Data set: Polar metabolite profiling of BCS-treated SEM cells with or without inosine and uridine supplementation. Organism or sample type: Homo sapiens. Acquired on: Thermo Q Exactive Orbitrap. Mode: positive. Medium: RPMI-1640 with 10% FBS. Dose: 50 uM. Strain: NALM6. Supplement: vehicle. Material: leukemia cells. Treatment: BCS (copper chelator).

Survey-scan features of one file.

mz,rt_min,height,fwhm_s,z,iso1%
86.096,8.53,4.2e5,16,-,-
222.029,8.53,3.4e5,6,-,-
146.165,8.53,2.8e5,26,-,-
399.130,8.53,2.7e5,14,-,-
103.062,8.53,2.6e5,9,-,-
306.263,8.53,2.5e5,15,-,-
346.061,8.53,2.2e5,9,-,-
71.013,8.53,1.7e5,10,-,-
85.028,8.55,1.1e6,8,-,-
153.071,8.55,5.1e5,14,-,-
151.068,8.55,5.1e5,16,-,-
85.052,8.55,4.6e5,10,-,-
107.065,8.55,3.8e5,16,-,-
170.042,8.55,3.2e5,7,-,-
380.011,8.55,2.5e5,15,-,-
249.119,8.55,2.2e5,46,-,-
164.143,8.57,2.6e5,15,-,-
71.073,8.57,1.9e5,16,-,-
102.028,8.57,1.9e5,11,-,-
115.039,8.57,1.6e5,8,-,-
238.045,8.59,1.0e6,8,-,-
198.053,8.59,8.2e5,13,-,-
148.111,8.59,8.1e5,14,-,-
186.053,8.59,7.5e5,15,-,-
148.047,8.59,5.1e5,13,-,-
136.039,8.59,4.1e5,57,-,-
176.055,8.59,3.5e5,6,-,-
242.077,8.59,3.1e5,6,-,-
79.043,8.59,3.0e5,10,-,-
380.167,8.59,2.4e5,9,-,-
185.071,8.61,1.0e6,34,-,-
426.103,8.61,3.3e5,13,-,-
281.061,8.61,3.2e5,21,-,-
710.115,8.61,2.2e5,10,-,-
379.086,8.61,1.9e5,24,-,-
202.180,8.61,1.6e5,8,-,-
427.099,8.63,1.1e6,14,-,-
298.096,8.63,4.3e5,18,-,-
130.091,8.63,4.3e5,9,-,-
151.096,8.63,2.2e5,14,-,-
184.045,8.63,2.0e5,17,-,-
91.054,8.63,2.0e5,9,-,-
220.081,8.65,6.0e5,23,-,-
720.123,8.65,3.9e5,10,-,-
132.102,8.65,2.6e5,102,-,-
409.089,8.65,2.6e5,14,-,-
400.147,8.67,1.1e6,14,-,-
392.062,8.67,4.2e5,14,-,-
528.055,8.67,4.2e5,21,-,-
691.137,8.67,3.2e5,9,-,-
350.071,8.67,3.1e5,9,-,-
401.139,8.67,3.0e5,8,-,-
194.102,8.67,2.8e5,21,-,-
270.060,8.67,1.6e5,11,-,-
165.087,8.69,7.2e5,9,-,-
345.105,8.69,5.4e5,14,-,-
354.336,8.69,2.8e5,15,-,-
196.060,8.69,2.5e5,29,-,-
519.204,8.69,2.1e5,8,-,-
125.071,8.69,2.0e5,60,-,-
96.044,8.69,2.0e5,32,-,-
630.083,8.71,5.3e5,15,1,37
272.999,8.71,3.9e5,14,-,-
505.019,8.71,3.0e5,11,-,-
184.055,8.71,2.4e5,5,-,-
428.103,8.71,1.9e5,9,-,-
130.123,8.71,1.8e5,39,-,-
457.203,8.71,1.7e5,9,-,-
782.566,8.71,1.3e5,33,-,-
280.136,8.72,7.5e5,198,-,-
309.079,8.72,5.6e5,17,-,-
163.079,8.72,3.7e5,24,-,-
478.084,8.72,3.2e5,23,-,-
442.037,8.72,2.6e5,11,-,-
660.104,8.72,2.4e5,13,-,-
504.763,8.72,2.3e5,10,-,-
267.082,8.72,1.8e5,6,-,-
141.066,8.72,1.3e5,10,-,-
184.138,8.74,8.1e5,16,-,-
376.026,8.74,4.9e5,14,-,-
620.435,8.74,2.8e5,45,-,-
430.038,8.74,2.4e5,35,-,-
126.266,8.74,2.4e5,15,-,-
340.989,8.74,2.4e5,17,-,-
80.973,8.74,2.0e5,30,-,-
163.075,8.74,1.8e5,32,-,-
190.107,8.74,1.8e5,105,-,-
125.090,8.74,1.6e5,10,-,-
245.194,8.74,1.4e5,9,-,-
444.135,8.74,1.4e5,10,-,-
147.055,8.74,1.2e5,6,-,-
530.055,8.76,3.9e5,14,-,-
184.090,8.76,2.9e5,17,-,-
154.050,8.76,2.5e5,29,-,-
245.077,8.76,2.4e5,13,-,-
377.166,8.76,1.9e5,150,-,-
113.071,8.76,1.9e5,10,-,-
184.052,8.76,1.8e5,8,-,-
302.063,8.76,1.8e5,16,-,-
123.080,8.76,1.3e5,35,-,-
140.034,8.76,1.3e5,9,-,-
560.078,8.78,4.1e5,14,-,-
529.047,8.78,2.2e5,17,-,-
321.078,8.78,1.9e5,18,-,-
127.050,8.78,1.7e5,22,-,-
379.153,8.78,1.6e5,18,-,-
173.081,8.78,1.4e5,13,-,-
184.096,8.78,1.4e5,10,-,-
378.070,8.78,1.2e5,7,-,-
237.108,8.78,1.2e5,8,-,-
298.035,8.80,4.5e5,14,-,-
148.014,8.80,3.2e5,21,-,-
177.033,8.80,2.7e5,15,-,-
504.774,8.80,2.0e5,9,-,-
170.096,8.80,1.7e5,14,-,-
194.998,8.80,1.2e5,11,-,-
127.039,8.80,1.2e5,8,-,-
155.010,8.82,5.9e5,13,-,-
92.046,8.82,3.4e5,25,-,-
160.080,8.82,2.4e5,16,-,-
311.068,8.82,2.1e5,13,-,-
394.145,8.82,2.0e5,15,-,-
284.053,8.82,2.0e5,17,-,-
121.045,8.82,1.8e5,14,-,-
295.211,8.82,1.6e5,15,-,-
128.107,8.82,1.6e5,9,-,-
665.465,8.82,1.1e5,6,-,-
278.063,8.84,6.6e5,13,-,-
356.086,8.84,2.3e5,18,-,-
322.096,8.84,1.8e5,20,-,-
210.977,8.84,1.7e5,16,-,-
147.092,8.84,1.6e5,81,-,-
407.081,8.84,1.3e5,8,-,-
250.998,8.86,4.3e5,15,-,-
214.047,8.86,4.2e5,11,-,-
248.053,8.86,3.9e5,14,-,-
677.080,8.86,2.6e5,13,-,-
448.047,8.86,2.4e5,14,-,-
364.072,8.86,2.3e5,14,-,-
746.604,8.86,2.1e5,73,-,-
321.045,8.86,1.9e5,21,-,-
812.612,8.86,1.8e5,32,-,-
159.113,8.86,1.5e5,24,-,-
174.128,8.86,1.4e5,26,-,-
181.090,8.86,1.1e5,8,-,-
378.150,8.88,9.1e5,18,-,-
454.119,8.88,6.5e5,23,1,29
190.047,8.88,6.3e5,14,-,-
310.112,8.88,5.8e5,22,-,-
148.056,8.88,5.6e5,10,-,-
306.058,8.88,3.1e5,14,-,-
512.124,8.88,2.6e5,13,-,-
261.071,8.88,2.3e5,13,-,-
664.460,8.88,2.3e5,102,-,-
251.185,8.88,2.0e5,97,-,-
150.027,8.88,1.9e5,69,-,-
211.169,8.88,1.8e5,152,-,-
172.961,8.88,1.2e5,10,-,-
367.016,8.90,4.9e5,15,-,-
336.139,8.90,3.9e5,16,-,-
353.020,8.90,3.8e5,9,-,-
298.039,8.90,2.5e5,5,-,-
356.042,8.90,1.7e5,11,-,-
129.102,8.90,1.6e5,23,-,-
321.064,8.90,1.6e5,22,-,-
176.962,8.90,1.5e5,10,-,-
215.016,8.90,1.4e5,12,-,-
300.201,8.90,1.4e5,35,-,-
321.092,8.92,1.1e6,18,-,-
437.092,8.92,1.1e6,28,1,20
584.145,8.92,8.8e5,17,1,22
357.038,8.92,4.6e5,20,-,-
409.077,8.92,3.5e5,30,-,-
329.061,8.92,3.3e5,14,-,-
462.361,8.92,2.8e5,31,-,-
375.002,8.92,2.1e5,13,-,-
442.118,8.92,1.9e5,73,-,-
209.154,8.92,1.5e5,177,-,-
100.988,8.92,1.1e5,9,-,-
569.146,8.92,9.9e4,7,-,-
421.335,8.94,7.1e5,194,-,-
279.071,8.94,3.7e5,58,-,-
229.199,8.94,3.0e5,228,-,-
263.002,8.94,2.3e5,23,-,-
123.100,8.94,1.7e5,128,-,-
309.129,8.94,1.6e5,20,-,-
256.175,8.94,1.5e5,30,-,-
164.055,8.94,1.3e5,6,-,-
305.086,8.94,1.3e5,8,-,-
264.071,8.94,1.3e5,10,-,-
125.076,8.94,1.2e5,9,-,-
339.069,8.95,7.7e5,14,-,-
394.078,8.95,3.7e5,20,-,-
173.201,8.95,2.8e5,244,-,-
281.139,8.95,1.7e5,75,-,-
413.021,8.95,1.6e5,9,-,-
199.144,8.95,1.6e5,36,-,-
290.268,8.95,1.4e5,24,-,-
216.985,8.95,1.2e5,15,-,-
205.082,8.97,1.1e6,17,-,-
